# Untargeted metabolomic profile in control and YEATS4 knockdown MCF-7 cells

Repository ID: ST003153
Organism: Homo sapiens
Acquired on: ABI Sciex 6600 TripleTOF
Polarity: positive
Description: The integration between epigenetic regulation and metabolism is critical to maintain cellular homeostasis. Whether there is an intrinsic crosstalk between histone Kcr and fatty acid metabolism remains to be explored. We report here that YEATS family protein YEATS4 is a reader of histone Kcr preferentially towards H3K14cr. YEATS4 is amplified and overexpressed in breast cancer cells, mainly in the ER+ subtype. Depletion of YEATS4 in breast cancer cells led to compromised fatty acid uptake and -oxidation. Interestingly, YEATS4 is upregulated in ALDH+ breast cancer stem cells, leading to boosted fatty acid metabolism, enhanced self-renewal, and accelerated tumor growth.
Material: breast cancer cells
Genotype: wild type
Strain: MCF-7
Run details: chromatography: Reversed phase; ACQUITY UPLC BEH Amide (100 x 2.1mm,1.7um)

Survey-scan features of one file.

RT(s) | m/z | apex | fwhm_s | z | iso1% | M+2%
152 | 739.549 | 4.2e3 | 3 | 1 | 57 | -
152 | 610.212 | 3.6e3 | 13 | - | - | -
152 | 169.139 | 3.2e3 | 24 | - | - | -
152 | 711.568 | 3.1e3 | 4 | 1 | 53 | -
152 | 502.348 | 3.1e3 | 3 | - | - | -
152 | 528.369 | 2.4e3 | 4 | - | - | -
152 | 798.542 | 2.0e3 | 8 | - | - | -
152 | 459.358 | 1.9e3 | 5 | - | - | -
152 | 751.605 | 1.7e3 | 5 | - | - | -
152 | 302.318 | 1.5e3 | 9 | - | - | -
153 | 697.554 | 8.1e3 | 3 | 1 | 46 | -
153 | 432.340 | 5.2e3 | 6 | 1 | 30 | -
153 | 563.090 | 4.3e3 | 4 | 1 | 38 | 37
153 | 430.322 | 3.6e3 | 6 | 1 | 38 | -
153 | 325.029 | 3.1e3 | 4 | - | - | -
153 | 771.197 | 2.9e3 | 3 | - | - | -
153 | 533.131 | 2.4e3 | 4 | 1 | 33 | -
153 | 531.386 | 2.0e3 | 4 | - | - | -
153 | 327.025 | 1.9e3 | 3 | - | - | -
153 | 695.534 | 1.7e3 | 3 | - | - | -
153 | 516.365 | 1.6e3 | 3 | 1 | 35 | -
153 | 422.356 | 1.2e4 | 4 | 1 | 28 | -
153 | 506.379 | 1.2e4 | 5 | 1 | 33 | -
153 | 414.373 | 9.8e3 | 3 | - | - | -
153 | 370.308 | 9.3e3 | 5 | - | - | -
153 | 343.310 | 7.7e3 | 3 | - | - | -
153 | 424.361 | 7.3e3 | 3 | 1 | 27 | -
153 | 267.069 | 6.2e3 | 5 | - | - | -
153 | 96.011 | 5.2e3 | 5 | - | - | -
153 | 527.114 | 4.9e3 | 4 | - | - | -
153 | 412.359 | 4.6e3 | 4 | - | - | -
153 | 585.077 | 3.6e3 | 4 | 1 | 33 | 51
153 | 289.052 | 3.5e3 | 3 | 1 | 15 | -
153 | 833.688 | 2.9e3 | 4 | 1 | 49 | -
153 | 174.154 | 2.7e3 | 3 | - | - | -
153 | 404.971 | 2.6e3 | 4 | - | - | -
153 | 102.130 | 2.3e3 | 11 | - | - | -
153 | 420.340 | 2.2e3 | 6 | - | - | -
153 | 784.616 | 2.1e3 | 5 | - | - | -
153 | 782.604 | 2.1e3 | 7 | - | - | -
153 | 688.578 | 1.8e3 | 4 | - | - | -
153 | 509.110 | 1.7e3 | 6 | - | - | -
153 | 504.361 | 1.7e3 | 8 | - | - | -
153 | 321.010 | 1.7e3 | 4 | - | - | -
154 | 689.589 | 1.0e4 | 4 | 1 | 49 | 18
154 | 506.384 | 8.6e3 | 4 | 1 | 46 | -
154 | 494.379 | 8.1e3 | 5 | 1 | 34 | -
154 | 366.290 | 5.8e3 | 6 | 1 | 23 | 13
154 | 759.602 | 5.6e3 | 5 | - | - | -
154 | 133.053 | 4.8e3 | 4 | - | - | -
154 | 687.570 | 2.5e3 | 4 | - | - | -
154 | 238.114 | 2.4e3 | 5 | - | - | -
154 | 376.972 | 2.3e3 | 5 | - | - | -
154 | 805.656 | 2.2e3 | 3 | - | - | -
154 | 519.140 | 2.0e3 | 4 | - | - | -
154 | 490.421 | 1.7e3 | 3 | - | - | -
154 | 746.599 | 1.7e3 | 5 | - | - | -
154 | 184.080 | 1.6e3 | 4 | - | - | -
155 | 673.555 | 1.2e4 | 4 | 1 | 47 | -
155 | 317.200 | 7.6e3 | 5 | 1 | 31 | -
155 | 366.293 | 5.5e3 | 5 | 1 | 25 | 14
155 | 210.192 | 4.4e3 | 3 | - | - | -
155 | 487.124 | 3.7e3 | 5 | - | - | -
155 | 297.148 | 3.4e3 | 7 | - | - | -
155 | 314.190 | 3.1e3 | 3 | - | - | -
155 | 285.228 | 2.6e3 | 3 | - | - | -
155 | 70.031 | 1.9e3 | 4 | - | - | -
155 | 656.492 | 1.8e3 | 5 | 1 | 48 | -
155 | 221.103 | 1.6e3 | 5 | - | - | -
155 | 623.115 | 1.5e3 | 3 | - | - | -
155 | 257.122 | 1.2e4 | 4 | 1 | 14 | -
155 | 568.364 | 6.8e3 | 5 | 1 | 38 | -
155 | 606.476 | 4.1e3 | 8 | 1 | 43 | 15
155 | 250.996 | 4.1e3 | 6 | - | - | -
155 | 632.489 | 3.9e3 | 5 | 1 | 51 | -
155 | 634.509 | 3.4e3 | 4 | 1 | 44 | -
155 | 83.012 | 3.1e3 | 30 | - | - | -
155 | 661.555 | 2.5e3 | 4 | 1 | 63 | -
155 | 406.323 | 2.2e3 | 5 | - | - | -
156 | 462.388 | 5.4e3 | 4 | 1 | 35 | -
156 | 545.366 | 4.3e3 | 8 | - | - | -
156 | 628.459 | 4.1e3 | 8 | - | - | -
156 | 570.378 | 3.7e3 | 4 | 1 | 32 | -
156 | 654.476 | 3.3e3 | 4 | 1 | 41 | -
156 | 647.541 | 2.5e3 | 6 | 1 | 43 | -
156 | 478.347 | 2.1e3 | 6 | - | - | -
156 | 630.474 | 2.0e3 | 5 | 1 | 36 | -
156 | 147.085 | 1.6e3 | 34 | - | - | -
156 | 220.115 | 1.5e3 | 5 | - | - | -
157 | 386.341 | 8.3e3 | 3 | - | - | -
157 | 448.372 | 2.6e3 | 5 | - | - | -
157 | 647.534 | 2.1e3 | 7 | 1 | 51 | -
157 | 466.347 | 1.5e4 | 6 | 1 | 31 | -
158 | 273.094 | 1.4e4 | 3 | 1 | 17 | -
158 | 344.292 | 1.0e4 | 4 | 1 | 30 | -
158 | 136.638 | 4.9e3 | 8 | - | - | -
158 | 120.022 | 4.9e3 | 4 | - | - | -
158 | 94.042 | 4.9e3 | 6 | - | - | -
158 | 546.373 | 3.5e3 | 7 | - | - | -
158 | 168.070 | 1.7e3 | 14 | - | - | -
